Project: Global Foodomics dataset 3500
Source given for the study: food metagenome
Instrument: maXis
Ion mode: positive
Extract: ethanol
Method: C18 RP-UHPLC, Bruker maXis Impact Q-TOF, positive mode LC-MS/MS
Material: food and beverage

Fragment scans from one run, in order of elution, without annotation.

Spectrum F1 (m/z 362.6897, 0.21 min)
```
90.9769 [999]
158.9644 [828]
226.9506 [306]
203.0502 [294]
```

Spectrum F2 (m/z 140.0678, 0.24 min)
```
97.0761 [999]
68.0506 [241]
98.0841 [64]
83.0611 [45]
```

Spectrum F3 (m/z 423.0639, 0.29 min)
```
365.1050 [999]
203.0529 [163]
366.1081 [117]
```

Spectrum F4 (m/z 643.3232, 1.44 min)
```
643.3253 [999]
543.3102 [235]
625.3219 [100]
544.3173 [77]
525.2154 [75]
525.2964 [74]
626.3126 [56]
443.2111 [41]
```

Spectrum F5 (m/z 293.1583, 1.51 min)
```
147.0439 [999]
120.0803 [181]
119.0479 [150]
188.0703 [137]
148.0481 [113]
136.0752 [94]
129.1037 [92]
146.0614 [75]
84.0441 [46]
```

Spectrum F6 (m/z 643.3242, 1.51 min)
```
643.3242 [999]
543.3065 [302]
544.3149 [125]
525.2930 [105]
625.3174 [58]
525.2134 [52]
626.3101 [45]
508.2680 [42]
545.3174 [41]
607.3002 [38]
```

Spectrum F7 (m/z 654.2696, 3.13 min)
```
654.2679 [999]
314.1721 [567]
634.3550 [188]
652.3655 [162]
339.2046 [121]
217.1183 [117]
652.2673 [109]
321.1974 [74]
635.3665 [67]
315.1670 [64]
```

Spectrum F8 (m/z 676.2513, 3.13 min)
```
676.2515 [999]
674.2595 [108]
```

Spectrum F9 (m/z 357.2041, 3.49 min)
```
136.0762 [999]
239.1526 [158]
91.0553 [151]
112.0858 [123]
321.1549 [91]
200.1396 [80]
275.1526 [75]
155.1173 [74]
119.0494 [71]
138.0880 [57]
```

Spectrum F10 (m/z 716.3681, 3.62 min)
```
341.1841 [999]
244.1308 [293]
475.2285 [153]
227.1046 [151]
342.1873 [134]
488.2540 [107]
326.1754 [98]
231.1205 [96]
245.1331 [88]
242.1517 [72]
```

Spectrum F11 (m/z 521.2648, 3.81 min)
```
136.0763 [999]
270.1211 [915]
217.1350 [665]
110.0723 [603]
155.0829 [383]
261.1252 [357]
233.1295 [355]
120.0819 [297]
337.2261 [273]
365.2193 [224]
```

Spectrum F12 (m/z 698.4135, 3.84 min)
```
698.4125 [999]
468.2476 [441]
355.1637 [406]
567.3168 [364]
585.3275 [327]
226.1200 [290]
454.2335 [265]
339.2045 [155]
539.3226 [152]
211.1452 [150]
```

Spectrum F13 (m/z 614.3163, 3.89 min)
```
217.1354 [999]
136.0760 [850]
235.1456 [515]
357.1541 [477]
245.1297 [454]
361.1898 [393]
483.2488 [312]
263.1412 [242]
502.2827 [216]
337.2249 [177]
```

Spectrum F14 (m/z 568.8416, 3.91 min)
```
230.1152 [999]
226.1201 [388]
468.2487 [358]
339.2069 [251]
136.0764 [178]
213.0880 [159]
217.1350 [129]
235.1440 [116]
469.2531 [112]
231.1192 [112]
```

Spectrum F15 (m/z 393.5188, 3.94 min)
```
378.6807 [999]
136.0762 [858]
391.6839 [561]
310.1518 [518]
379.1830 [321]
330.1528 [318]
324.1512 [223]
336.1494 [219]
110.0720 [181]
330.6535 [171]
```

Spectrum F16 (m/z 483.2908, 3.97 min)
```
215.1402 [999]
183.1507 [300]
211.1444 [262]
308.2003 [194]
70.0663 [163]
391.2345 [143]
409.2475 [141]
216.1420 [120]
312.1943 [117]
195.1145 [81]
```

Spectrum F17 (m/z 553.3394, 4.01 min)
```
326.2098 [999]
229.1560 [687]
200.1406 [439]
327.2122 [203]
360.1944 [131]
263.1397 [125]
437.7392 [116]
155.1188 [90]
228.1352 [86]
230.1587 [82]
```

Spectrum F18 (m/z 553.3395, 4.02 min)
```
326.2097 [999]
229.1560 [641]
200.1408 [347]
327.2130 [203]
228.1360 [83]
230.1587 [83]
437.7401 [76]
360.1945 [73]
263.1403 [67]
155.1188 [65]
```

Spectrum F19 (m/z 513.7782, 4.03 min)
```
136.0761 [999]
217.1350 [608]
156.0788 [522]
235.1469 [337]
155.0829 [336]
159.1139 [283]
337.2267 [266]
110.0715 [255]
365.2206 [214]
263.1434 [213]
```

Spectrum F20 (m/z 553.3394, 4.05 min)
```
326.2099 [999]
229.1562 [669]
200.1407 [286]
327.2135 [194]
230.1593 [87]
228.1359 [80]
155.1188 [42]
```

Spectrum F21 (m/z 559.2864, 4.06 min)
```
360.1936 [999]
263.1409 [983]
559.2873 [359]
361.1953 [238]
264.1443 [188]
200.1419 [150]
487.7426 [125]
171.1503 [97]
438.2223 [93]
537.2743 [92]
```

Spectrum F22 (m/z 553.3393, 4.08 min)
```
326.2104 [999]
229.1565 [679]
200.1408 [344]
327.2128 [187]
437.7403 [102]
230.1609 [92]
155.1191 [72]
228.1367 [69]
183.1135 [68]
360.1954 [58]
```

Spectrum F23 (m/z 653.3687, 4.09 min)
```
230.1158 [999]
129.1036 [343]
468.2541 [285]
226.1199 [252]
136.0780 [240]
120.0837 [164]
231.1208 [152]
315.2051 [152]
213.0881 [150]
166.0863 [134]
```

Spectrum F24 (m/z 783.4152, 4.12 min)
```
244.1305 [999]
243.1097 [357]
245.1312 [331]
217.1346 [317]
652.3472 [286]
235.1455 [277]
390.1796 [268]
652.8497 [212]
136.0767 [200]
263.1396 [194]
```

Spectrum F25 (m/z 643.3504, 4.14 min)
```
136.0773 [999]
181.0982 [535]
155.0827 [309]
268.1669 [236]
292.1320 [231]
521.7810 [206]
183.1513 [202]
547.2590 [161]
211.1476 [159]
351.2044 [146]
```

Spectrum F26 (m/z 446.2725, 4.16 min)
```
229.1561 [999]
340.1648 [613]
226.1199 [541]
326.2096 [308]
70.0668 [240]
425.2571 [235]
183.1506 [191]
339.2051 [140]
243.1104 [138]
408.2282 [136]
```

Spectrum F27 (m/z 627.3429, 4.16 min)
```
185.1664 [999]
136.0768 [998]
213.1615 [782]
270.1216 [576]
217.1353 [559]
521.2660 [470]
521.7674 [313]
245.1304 [285]
439.7332 [258]
502.2816 [236]
```

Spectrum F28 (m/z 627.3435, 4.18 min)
```
136.0768 [999]
185.1666 [946]
213.1615 [694]
270.1219 [673]
217.1353 [534]
521.2664 [298]
337.2268 [288]
245.1307 [284]
502.2821 [231]
110.0723 [213]
```

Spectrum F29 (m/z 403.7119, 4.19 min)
```
120.0817 [999]
219.1509 [450]
245.1166 [352]
247.1468 [267]
217.1346 [205]
70.0680 [121]
141.1038 [106]
365.1964 [98]
121.0855 [87]
220.1530 [86]
```

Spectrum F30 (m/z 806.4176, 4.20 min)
```
245.1158 [999]
489.2389 [372]
490.2421 [142]
806.4166 [139]
217.1349 [138]
560.2770 [114]
246.1184 [113]
318.1851 [91]
247.1454 [89]
562.3085 [80]
```

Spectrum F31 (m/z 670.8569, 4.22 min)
```
201.1243 [999]
634.3343 [801]
300.1932 [645]
173.1292 [557]
270.1209 [306]
635.3369 [293]
136.0763 [192]
217.1345 [178]
521.2645 [172]
502.2802 [138]
```

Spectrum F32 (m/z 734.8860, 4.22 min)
```
634.3337 [999]
329.1845 [888]
216.0986 [446]
311.1723 [424]
270.1205 [398]
635.3353 [396]
428.2562 [318]
411.2318 [258]
383.2312 [250]
480.2598 [246]
```

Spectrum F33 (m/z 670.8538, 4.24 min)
```
201.1235 [999]
634.3314 [713]
173.1285 [586]
300.1920 [501]
270.1200 [353]
635.3347 [253]
217.1334 [197]
136.0757 [194]
337.2238 [158]
502.2779 [153]
```

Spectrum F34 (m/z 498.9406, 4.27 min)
```
120.0814 [999]
129.1020 [302]
219.1496 [294]
217.1353 [292]
169.0963 [179]
227.1032 [177]
247.1442 [145]
121.0849 [142]
199.1069 [139]
186.1273 [131]
```

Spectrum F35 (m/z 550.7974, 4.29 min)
```
230.1155 [999]
337.2260 [385]
136.0766 [325]
155.0830 [267]
365.2215 [237]
183.1510 [210]
217.1361 [205]
235.1459 [197]
245.1303 [155]
213.0881 [152]
```

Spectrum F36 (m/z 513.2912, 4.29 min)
```
245.1161 [999]
342.1844 [408]
455.2683 [380]
171.1504 [294]
217.1353 [237]
427.2760 [200]
120.0812 [172]
472.2966 [149]
358.2159 [128]
195.1155 [127]
```

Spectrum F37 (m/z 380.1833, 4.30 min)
```
136.0763 [999]
310.1518 [406]
345.6703 [307]
272.1361 [262]
372.6784 [173]
271.1298 [141]
301.1458 [141]
319.1551 [122]
338.6623 [109]
346.1709 [107]
```

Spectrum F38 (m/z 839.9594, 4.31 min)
```
244.1314 [999]
213.1614 [312]
136.0765 [241]
185.1665 [210]
245.1326 [208]
839.9570 [165]
652.3502 [155]
652.8483 [141]
217.1352 [140]
147.0774 [110]
```

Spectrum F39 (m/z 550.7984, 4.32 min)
```
230.1158 [999]
337.2271 [423]
136.0768 [347]
155.0834 [293]
365.2224 [243]
183.1509 [220]
235.1467 [216]
217.1354 [210]
252.1369 [178]
213.0894 [171]
```

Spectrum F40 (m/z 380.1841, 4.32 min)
```
136.0769 [999]
310.1527 [368]
345.6732 [320]
272.1355 [288]
372.6788 [152]
319.1604 [147]
301.1472 [144]
271.1284 [115]
359.6675 [99]
72.0833 [90]
```

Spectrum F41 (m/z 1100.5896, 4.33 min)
```
1100.5900 [999]
594.3309 [908]
838.4553 [308]
595.3343 [283]
365.2222 [281]
871.4823 [146]
337.2272 [139]
839.4586 [132]
609.3467 [118]
230.1160 [98]
```

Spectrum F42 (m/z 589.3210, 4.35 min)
```
244.1322 [999]
173.1303 [972]
201.1258 [879]
147.0777 [385]
217.1359 [333]
300.1952 [324]
136.0773 [300]
245.1328 [270]
227.1047 [165]
235.1463 [126]
```

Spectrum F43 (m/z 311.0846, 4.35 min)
```
156.0785 [999]
156.0128 [377]
108.0454 [325]
311.0838 [194]
92.0508 [152]
245.1058 [118]
154.0629 [100]
218.0254 [92]
173.0605 [78]
155.0701 [72]
```

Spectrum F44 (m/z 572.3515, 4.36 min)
```
473.2823 [999]
376.2285 [374]
169.1352 [334]
474.2845 [285]
197.1308 [244]
217.1361 [192]
279.1732 [186]
245.1309 [162]
525.2681 [138]
572.3477 [113]
```

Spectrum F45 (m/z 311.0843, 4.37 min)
```
156.0785 [999]
156.0131 [352]
108.0454 [347]
92.0509 [199]
311.0839 [165]
154.0623 [113]
245.1057 [110]
173.0603 [84]
155.0698 [71]
218.0247 [64]
```

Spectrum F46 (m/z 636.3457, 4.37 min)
```
166.0551 [999]
583.3304 [720]
265.1246 [509]
491.2221 [466]
279.1370 [385]
455.2708 [344]
171.1510 [296]
342.1856 [265]
584.3331 [264]
227.1052 [258]
```

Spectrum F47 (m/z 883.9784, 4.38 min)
```
244.1310 [999]
300.1954 [681]
201.1253 [496]
883.9742 [187]
245.1332 [184]
463.2606 [137]
173.1307 [135]
652.8497 [117]
652.3500 [115]
301.1988 [111]
```

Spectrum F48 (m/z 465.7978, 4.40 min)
```
251.1529 [999]
223.1576 [990]
130.0513 [902]
147.0779 [877]
211.1461 [786]
461.2926 [758]
183.1511 [695]
110.0725 [590]
178.1358 [314]
308.2004 [239]
```

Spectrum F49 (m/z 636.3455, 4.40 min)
```
279.1367 [999]
166.0547 [615]
583.3300 [458]
265.1244 [344]
491.2225 [322]
342.1847 [294]
455.2720 [194]
280.1411 [182]
227.1044 [180]
171.1506 [172]
```

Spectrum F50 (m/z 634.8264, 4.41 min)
```
279.1367 [999]
166.0550 [687]
583.3311 [551]
265.1245 [291]
491.2227 [285]
455.2700 [225]
342.1834 [218]
227.1038 [198]
584.3350 [196]
171.1512 [156]
```

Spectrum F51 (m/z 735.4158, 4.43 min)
```
360.1959 [999]
245.1312 [978]
217.1356 [617]
523.2614 [389]
213.1618 [304]
263.1414 [268]
136.0772 [244]
185.1671 [222]
361.1993 [217]
261.1257 [204]
```

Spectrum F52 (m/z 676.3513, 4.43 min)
```
263.1411 [999]
341.1873 [525]
244.1318 [331]
120.0827 [222]
226.1567 [222]
264.1450 [184]
217.1348 [177]
376.1710 [155]
181.0990 [120]
229.1037 [118]
```

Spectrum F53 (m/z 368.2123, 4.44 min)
```
136.0768 [999]
185.1666 [694]
120.0826 [644]
116.0720 [562]
213.1615 [350]
217.1362 [331]
86.0984 [211]
70.0668 [135]
245.1307 [109]
235.1492 [85]
```

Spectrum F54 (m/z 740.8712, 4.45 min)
```
263.1417 [999]
217.1360 [262]
226.1575 [240]
233.0977 [215]
264.1450 [174]
245.1314 [156]
185.0938 [136]
714.3920 [116]
261.0926 [111]
166.0884 [94]
```

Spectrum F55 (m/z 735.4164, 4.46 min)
```
245.1307 [999]
360.1956 [948]
217.1356 [739]
263.1415 [546]
523.2615 [370]
213.1621 [343]
136.0762 [278]
361.1991 [234]
261.1258 [221]
185.1668 [210]
```

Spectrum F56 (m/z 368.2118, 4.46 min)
```
136.0775 [999]
120.0818 [493]
185.1679 [438]
116.0711 [400]
217.1373 [288]
70.0671 [239]
86.0976 [218]
213.1622 [185]
245.1310 [157]
137.0806 [115]
```

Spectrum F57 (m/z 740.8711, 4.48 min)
```
263.1422 [999]
226.1574 [259]
217.1354 [233]
233.0977 [224]
185.0942 [158]
264.1452 [146]
245.1332 [143]
261.0944 [105]
714.3894 [100]
166.0873 [98]
```

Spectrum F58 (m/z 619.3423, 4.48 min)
```
219.1515 [999]
247.1470 [641]
120.0824 [633]
227.1055 [320]
217.1361 [315]
326.1750 [287]
540.0131 [264]
351.2076 [236]
245.1309 [235]
460.7531 [228]
```

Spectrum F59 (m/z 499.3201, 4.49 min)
```
265.1693 [999]
86.0977 [960]
327.6935 [779]
313.6958 [690]
231.1728 [647]
313.2031 [635]
314.2006 [635]
239.1542 [610]
328.1967 [547]
256.1805 [500]
```

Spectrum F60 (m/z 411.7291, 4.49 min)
```
173.1302 [999]
201.1259 [800]
136.0775 [566]
120.0823 [550]
116.0721 [512]
217.1364 [366]
300.1950 [225]
86.0975 [201]
235.1483 [157]
245.1328 [135]
```

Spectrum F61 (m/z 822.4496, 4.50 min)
```
360.1967 [999]
245.1311 [802]
300.1951 [630]
201.1261 [411]
217.1363 [351]
523.2630 [330]
361.1998 [243]
263.1421 [214]
822.4509 [162]
463.2605 [150]
```

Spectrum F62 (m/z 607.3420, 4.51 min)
```
230.1161 [999]
337.2278 [316]
365.2233 [195]
185.1670 [170]
136.0771 [169]
213.1623 [160]
155.0834 [144]
183.1513 [140]
213.0897 [138]
217.1362 [122]
```

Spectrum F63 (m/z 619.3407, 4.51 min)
```
230.1163 [999]
185.1667 [926]
136.0770 [880]
219.1519 [767]
120.0822 [697]
213.1623 [600]
217.1359 [540]
616.3137 [493]
540.0125 [461]
247.1465 [455]
```

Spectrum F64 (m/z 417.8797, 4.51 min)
```
394.1999 [999]
136.0776 [996]
391.6853 [570]
394.7020 [389]
272.1368 [372]
86.0980 [342]
310.1529 [290]
345.6693 [280]
392.1864 [252]
372.6796 [236]
```

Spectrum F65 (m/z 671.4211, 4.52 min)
```
473.2823 [999]
474.2849 [296]
376.2281 [186]
245.1314 [77]
279.1739 [59]
217.1360 [58]
360.1971 [56]
377.2322 [47]
475.2874 [41]
```

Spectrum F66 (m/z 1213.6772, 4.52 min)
```
594.3321 [999]
1213.6775 [862]
838.4567 [327]
595.3351 [306]
365.2232 [243]
984.5679 [175]
839.4598 [143]
609.3474 [137]
337.2277 [118]
1001.5217 [102]
```

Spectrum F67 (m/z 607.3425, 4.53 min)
```
230.1165 [999]
337.2279 [308]
136.0768 [211]
365.2225 [202]
185.1669 [183]
213.1624 [158]
155.0830 [145]
183.1514 [143]
213.0893 [143]
217.1359 [131]
```

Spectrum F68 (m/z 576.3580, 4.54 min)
```
404.7325 [999]
227.1057 [676]
150.0603 [615]
390.7343 [570]
405.2333 [526]
455.2711 [496]
199.1098 [491]
342.2003 [453]
197.1306 [401]
231.1733 [397]
```

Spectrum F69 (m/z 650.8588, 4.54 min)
```
230.1162 [999]
201.1258 [365]
337.2279 [297]
300.1956 [270]
365.2230 [230]
173.1305 [183]
594.3324 [147]
609.3473 [110]
231.1193 [110]
213.0894 [107]
```

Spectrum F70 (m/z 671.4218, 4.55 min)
```
473.2822 [999]
625.3257 [463]
669.8328 [444]
541.2806 [418]
661.3197 [339]
625.8281 [337]
474.2856 [300]
661.8219 [290]
541.7816 [258]
376.2282 [190]
```

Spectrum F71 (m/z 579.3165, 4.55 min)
```
227.1055 [999]
150.0599 [836]
455.2719 [580]
199.1102 [538]
342.1881 [492]
197.1310 [442]
245.1311 [429]
169.1360 [423]
554.3408 [378]
441.2558 [332]
```

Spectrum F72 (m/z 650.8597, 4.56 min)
```
230.1167 [999]
201.1261 [382]
337.2284 [311]
300.1959 [254]
365.2239 [230]
173.1309 [208]
594.3333 [135]
213.0898 [119]
155.0835 [113]
231.1193 [113]
```

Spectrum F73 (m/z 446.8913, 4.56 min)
```
441.2209 [999]
173.1307 [891]
441.7224 [505]
136.0775 [404]
394.1999 [376]
394.7004 [238]
391.6859 [225]
86.0977 [171]
442.2248 [169]
310.1530 [160]
```

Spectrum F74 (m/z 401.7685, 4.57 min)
```
251.1536 [999]
223.1584 [890]
110.0726 [654]
178.1361 [213]
183.1516 [209]
364.2389 [166]
166.0635 [160]
211.1460 [144]
70.0671 [140]
229.1576 [140]
```

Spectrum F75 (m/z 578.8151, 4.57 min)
```
150.0604 [999]
227.1051 [913]
455.2715 [769]
199.1095 [638]
197.1316 [562]
245.1311 [508]
169.1361 [493]
342.1864 [486]
554.3419 [416]
441.2549 [390]
```

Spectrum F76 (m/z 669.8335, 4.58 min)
```
473.2823 [999]
625.3269 [374]
541.2806 [367]
669.8331 [361]
661.3176 [297]
625.8283 [276]
474.2857 [272]
661.8217 [240]
541.7824 [237]
376.2277 [185]
```

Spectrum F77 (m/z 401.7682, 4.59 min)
```
251.1534 [999]
223.1588 [579]
110.0726 [525]
364.2394 [320]
229.1576 [310]
166.0639 [248]
234.1273 [216]
178.1360 [193]
376.2034 [190]
70.0671 [183]
```

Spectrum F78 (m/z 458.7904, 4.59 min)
```
365.1977 [999]
229.1576 [956]
110.0725 [439]
347.1883 [331]
251.1529 [226]
366.2006 [218]
233.1433 [167]
70.0672 [157]
223.1573 [157]
230.1614 [118]
```

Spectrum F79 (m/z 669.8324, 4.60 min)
```
473.2827 [999]
474.2847 [236]
376.2267 [185]
341.1860 [177]
622.0370 [168]
244.1321 [116]
245.1315 [102]
279.1749 [73]
120.0815 [57]
342.1889 [56]
```

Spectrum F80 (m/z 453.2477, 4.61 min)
```
120.0819 [999]
217.1359 [672]
227.1052 [582]
245.1308 [459]
166.0886 [432]
199.1104 [375]
326.1763 [165]
143.1190 [151]
70.0671 [143]
218.1399 [126]
```

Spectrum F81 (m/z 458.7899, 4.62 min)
```
365.1983 [999]
229.1577 [823]
110.0723 [536]
347.1848 [329]
233.1423 [211]
251.1526 [190]
70.0666 [178]
366.2018 [168]
223.1585 [167]
200.1417 [155]
```

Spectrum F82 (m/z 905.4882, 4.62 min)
```
491.2563 [999]
735.3799 [672]
905.4878 [407]
326.1753 [370]
227.1055 [329]
736.3839 [315]
492.2592 [272]
245.1313 [161]
740.4065 [157]
570.2990 [156]
```

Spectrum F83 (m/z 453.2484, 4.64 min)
```
120.0825 [999]
227.1060 [811]
217.1354 [767]
245.1322 [460]
166.0879 [423]
199.1099 [399]
70.0670 [254]
268.1723 [185]
72.0834 [176]
246.1363 [160]
```

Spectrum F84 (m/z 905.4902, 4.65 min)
```
491.2569 [999]
735.3815 [616]
227.1044 [448]
326.1739 [430]
905.4882 [362]
736.3843 [275]
492.2602 [272]
217.1378 [214]
471.2314 [171]
245.1308 [163]
```

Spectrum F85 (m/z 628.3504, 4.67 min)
```
583.3326 [999]
150.0601 [475]
227.1056 [469]
455.2718 [421]
171.1515 [373]
584.3349 [365]
342.1861 [316]
199.1105 [257]
249.1300 [238]
472.2988 [198]
```

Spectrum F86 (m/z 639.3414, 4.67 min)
```
540.2719 [999]
540.7729 [611]
171.1516 [415]
583.3321 [353]
541.2734 [234]
491.7442 [215]
150.0598 [204]
227.1058 [170]
455.2714 [152]
199.1465 [146]
```

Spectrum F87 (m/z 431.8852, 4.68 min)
```
424.1924 [999]
171.1516 [841]
361.6677 [815]
410.1957 [707]
297.1456 [544]
424.6939 [460]
410.6958 [424]
72.0827 [356]
362.1691 [356]
320.1503 [326]
```

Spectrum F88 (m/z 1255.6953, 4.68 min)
```
1255.6948 [999]
1057.5553 [711]
781.4724 [550]
1058.5573 [389]
583.3326 [361]
782.4758 [246]
1059.5580 [162]
584.3351 [120]
475.2293 [115]
603.2897 [101]
```

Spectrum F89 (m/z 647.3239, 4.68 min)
```
647.3235 [999]
548.2528 [506]
523.2639 [483]
171.1512 [322]
509.2644 [322]
548.7520 [274]
523.7643 [271]
509.7660 [189]
424.1925 [188]
581.8005 [179]
```

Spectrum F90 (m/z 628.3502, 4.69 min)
```
583.3319 [999]
227.1055 [503]
150.0601 [494]
455.2719 [470]
171.1515 [397]
584.3356 [367]
342.1859 [332]
199.1099 [265]
249.1298 [244]
472.2985 [216]
```

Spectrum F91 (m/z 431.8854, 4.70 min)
```
424.1929 [999]
171.1510 [916]
410.1954 [876]
361.6679 [862]
424.6949 [629]
297.1468 [525]
362.1714 [479]
320.1480 [404]
410.6981 [353]
70.0673 [326]
```

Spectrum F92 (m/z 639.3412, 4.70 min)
```
540.2720 [999]
540.7722 [657]
171.1511 [453]
583.3326 [335]
541.2725 [260]
491.7438 [246]
150.0598 [206]
227.1050 [183]
199.1460 [175]
455.2707 [163]
```

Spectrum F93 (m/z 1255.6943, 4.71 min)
```
1255.6935 [999]
1057.5544 [746]
781.4721 [586]
1058.5565 [413]
583.3325 [390]
782.4747 [258]
1059.5576 [170]
584.3348 [127]
475.2288 [122]
603.2894 [113]
```

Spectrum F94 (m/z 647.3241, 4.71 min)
```
302.1539 [999]
647.3218 [675]
548.2555 [302]
523.2629 [262]
509.2668 [237]
136.0778 [235]
171.1521 [223]
523.7650 [195]
548.7507 [187]
509.7681 [186]
```

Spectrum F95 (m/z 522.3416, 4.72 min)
```
251.1536 [999]
147.0781 [740]
364.2394 [712]
130.0515 [597]
211.1470 [397]
183.1516 [347]
376.2035 [286]
234.1269 [230]
260.1639 [226]
223.1581 [203]
```

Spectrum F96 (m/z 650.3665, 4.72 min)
```
302.1538 [999]
136.0770 [219]
249.1631 [190]
303.1566 [180]
647.3232 [139]
351.2065 [115]
205.0990 [109]
647.8206 [100]
268.1701 [96]
155.0831 [90]
```

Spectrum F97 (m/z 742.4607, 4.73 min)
```
441.3141 [999]
211.1466 [788]
183.1518 [601]
742.4597 [599]
155.0840 [460]
324.2328 [428]
512.2946 [361]
625.3799 [351]
399.2086 [307]
231.1726 [294]
```

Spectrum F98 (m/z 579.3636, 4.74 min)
```
365.1986 [999]
147.0783 [815]
478.2836 [608]
130.0514 [438]
260.1641 [341]
393.2419 [241]
366.2006 [216]
110.0729 [214]
211.1464 [198]
347.1865 [190]
```

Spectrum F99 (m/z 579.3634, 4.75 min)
```
365.1985 [999]
147.0780 [789]
478.2847 [566]
130.0515 [469]
260.1640 [314]
110.0727 [250]
347.1867 [244]
211.1469 [235]
393.2427 [218]
366.2016 [199]
```

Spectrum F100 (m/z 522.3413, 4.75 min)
```
251.1533 [999]
147.0783 [815]
364.2400 [774]
130.0515 [563]
211.1474 [485]
183.1511 [359]
260.1648 [295]
166.0631 [258]
223.1592 [234]
376.2025 [204]
```

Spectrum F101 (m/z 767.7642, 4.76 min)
```
473.2827 [999]
326.2121 [534]
229.1572 [258]
474.2839 [201]
201.1266 [174]
300.1955 [141]
376.2303 [133]
327.2169 [128]
199.1468 [100]
173.1300 [88]
```

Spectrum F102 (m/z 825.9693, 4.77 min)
```
344.1861 [999]
583.3328 [494]
725.4275 [393]
227.1054 [352]
230.1170 [260]
296.2023 [259]
345.1896 [237]
331.1654 [233]
199.1095 [202]
726.4316 [189]
```

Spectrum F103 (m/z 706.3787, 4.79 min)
```
230.1162 [999]
337.2281 [384]
296.2019 [195]
365.2200 [193]
594.3307 [186]
227.1043 [161]
583.3298 [152]
245.1329 [140]
344.1853 [140]
314.2100 [130]
```

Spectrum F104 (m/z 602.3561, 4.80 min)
```
188.0729 [999]
251.1531 [926]
461.2940 [832]
205.0995 [737]
223.1585 [713]
211.1470 [669]
292.1334 [649]
183.1517 [414]
110.0730 [350]
421.2873 [293]
```

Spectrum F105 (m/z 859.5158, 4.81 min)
```
859.5148 [999]
258.1111 [633]
730.9629 [505]
230.1167 [495]
169.1354 [488]
731.4634 [399]
850.5087 [388]
851.0107 [379]
615.8800 [348]
441.3136 [332]
```

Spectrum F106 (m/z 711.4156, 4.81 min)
```
344.1852 [999]
227.1052 [485]
583.3311 [386]
397.2508 [360]
496.3198 [331]
298.1804 [293]
199.1107 [282]
455.2712 [184]
345.1885 [174]
229.1199 [161]
```

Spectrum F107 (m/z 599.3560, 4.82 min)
```
188.0730 [999]
251.1536 [827]
461.2935 [739]
223.1580 [700]
211.1467 [674]
205.0998 [619]
292.1330 [591]
183.1514 [425]
421.2859 [354]
110.0727 [321]
```

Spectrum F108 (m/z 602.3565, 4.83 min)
```
188.0732 [999]
223.1581 [788]
251.1535 [783]
461.2939 [690]
211.1465 [612]
205.0998 [564]
292.1334 [562]
183.1511 [407]
110.0728 [296]
421.2862 [286]
```

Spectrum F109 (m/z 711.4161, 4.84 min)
```
227.1049 [999]
583.3336 [859]
344.1861 [503]
326.1738 [472]
475.2328 [429]
199.1098 [422]
342.1878 [341]
455.2715 [328]
584.3340 [273]
476.2347 [183]
```

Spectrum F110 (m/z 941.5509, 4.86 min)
```
941.5495 [999]
292.1333 [743]
421.1783 [648]
136.0773 [382]
441.3137 [261]
181.0995 [247]
730.3883 [203]
730.9636 [195]
731.4641 [180]
231.1734 [179]
```

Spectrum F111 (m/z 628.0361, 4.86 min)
```
136.0774 [999]
292.1333 [762]
181.1001 [524]
421.1786 [369]
231.1739 [349]
86.0984 [324]
169.1371 [278]
258.1125 [186]
197.1313 [181]
293.1351 [175]
```

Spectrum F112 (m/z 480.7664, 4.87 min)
```
136.0782 [999]
292.1331 [238]
181.0988 [199]
169.1333 [154]
421.1776 [127]
458.2470 [123]
119.0511 [122]
457.7406 [113]
70.0669 [102]
147.0462 [89]
```

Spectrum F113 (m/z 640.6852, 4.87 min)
```
136.0780 [999]
181.1007 [333]
292.1334 [281]
137.0788 [112]
230.1154 [103]
544.3669 [92]
169.1353 [91]
205.0994 [75]
197.1315 [75]
147.0466 [72]
```

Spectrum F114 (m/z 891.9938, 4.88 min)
```
725.4302 [999]
475.2298 [794]
583.3331 [753]
227.1057 [543]
726.4332 [400]
707.4194 [398]
326.1758 [384]
626.3601 [381]
230.1167 [330]
296.2013 [325]
```

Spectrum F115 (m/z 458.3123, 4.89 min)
```
251.1541 [999]
364.2392 [662]
376.2041 [462]
223.1589 [275]
166.0637 [260]
183.1522 [231]
234.1277 [188]
211.1475 [181]
110.0727 [178]
365.2423 [159]
```

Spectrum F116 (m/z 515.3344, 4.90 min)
```
365.1992 [999]
478.2856 [618]
183.1519 [332]
110.0729 [327]
347.1877 [293]
366.2021 [232]
251.1536 [218]
479.2864 [169]
211.1472 [161]
223.1583 [132]
```

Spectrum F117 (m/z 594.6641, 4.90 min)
```
583.3320 [999]
230.1166 [983]
150.0599 [875]
331.1655 [731]
227.1063 [673]
296.2018 [599]
197.1308 [586]
199.1105 [576]
455.2703 [552]
342.1841 [517]
```

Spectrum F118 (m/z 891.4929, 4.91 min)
```
725.4313 [999]
475.2296 [823]
583.3327 [799]
227.1060 [619]
326.1759 [416]
707.4197 [401]
726.4326 [387]
230.1165 [377]
296.2015 [377]
626.3612 [375]
```
